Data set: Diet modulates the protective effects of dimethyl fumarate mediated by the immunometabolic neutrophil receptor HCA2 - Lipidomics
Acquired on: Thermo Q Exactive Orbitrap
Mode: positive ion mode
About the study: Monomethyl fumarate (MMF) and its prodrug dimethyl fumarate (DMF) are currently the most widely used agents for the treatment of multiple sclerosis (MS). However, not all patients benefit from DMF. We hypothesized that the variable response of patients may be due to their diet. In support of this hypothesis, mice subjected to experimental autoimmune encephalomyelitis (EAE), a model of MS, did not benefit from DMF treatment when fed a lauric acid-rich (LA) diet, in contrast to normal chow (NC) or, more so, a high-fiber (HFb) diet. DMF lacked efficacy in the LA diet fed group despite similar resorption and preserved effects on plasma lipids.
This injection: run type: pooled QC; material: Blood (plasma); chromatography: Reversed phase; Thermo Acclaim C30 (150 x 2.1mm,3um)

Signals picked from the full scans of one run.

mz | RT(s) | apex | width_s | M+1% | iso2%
1129.0907 | 1426 | 3.0e5 | 10 | 77 | 37
696.5799 | 1507 | 2.2e5 | 6 | 28 | -
1501.4225 | 1522 | 3.4e5 | 11 | 120 | 72
1529.4536 | 1553 | 2.7e5 | 11 | 117 | 66
695.5730 | 1580 | 4.2e6 | 6 | 50 | 15
876.7994 | 1580 | 4.1e6 | 6 | 56 | 22
369.3505 | 1580 | 3.6e6 | 6 | 28 | -
874.7845 | 1580 | 3.5e6 | 6 | 55 | -
690.6177 | 1580 | 2.7e6 | 6 | 51 | -
900.7996 | 1580 | 2.1e6 | 6 | 58 | -
902.8154 | 1580 | 2.1e6 | 6 | 58 | -
898.7846 | 1580 | 1.8e6 | 6 | 64 | -
872.7698 | 1580 | 1.6e6 | 6 | 59 | -
671.5731 | 1580 | 1.5e6 | 6 | 49 | -
881.7553 | 1580 | 1.4e6 | 6 | 59 | 22
848.7692 | 1580 | 1.4e6 | 6 | 59 | -
879.7403 | 1580 | 1.3e6 | 6 | 60 | -
850.7837 | 1580 | 1.0e6 | 6 | 54 | 20
666.6176 | 1580 | 1.0e6 | 6 | 50 | -
905.7559 | 1580 | 8.2e5 | 6 | 53 | -
903.7418 | 1580 | 6.9e5 | 7 | 62 | -
907.7717 | 1580 | 6.8e5 | 7 | 62 | -
577.5184 | 1580 | 6.6e5 | 6 | - | -
877.7268 | 1580 | 6.3e5 | 6 | 63 | -
719.5729 | 1580 | 5.6e5 | 6 | - | -
853.7250 | 1580 | 5.2e5 | 6 | 53 | -
829.7968 | 1580 | 5.2e5 | 6 | 58 | -
822.7531 | 1580 | 4.8e5 | 6 | 55 | -
603.5331 | 1580 | 4.6e5 | 6 | - | -
846.7537 | 1580 | 4.4e5 | 6 | - | -
786.6005 | 1580 | 3.8e5 | 6 | 42 | -
855.7403 | 1580 | 3.6e5 | 6 | 61 | -
901.7280 | 1580 | 3.3e5 | 6 | 58 | -
601.5182 | 1580 | 3.3e5 | 7 | - | -
758.5697 | 1580 | 3.1e5 | 6 | 49 | -
820.7382 | 1580 | 3.1e5 | 6 | - | -
930.8453 | 1580 | 2.8e5 | 12 | - | -
794.7224 | 1580 | 2.8e5 | 6 | - | -
760.5847 | 1580 | 2.4e5 | 6 | 39 | -
834.7535 | 1580 | 2.3e5 | 4 | - | -
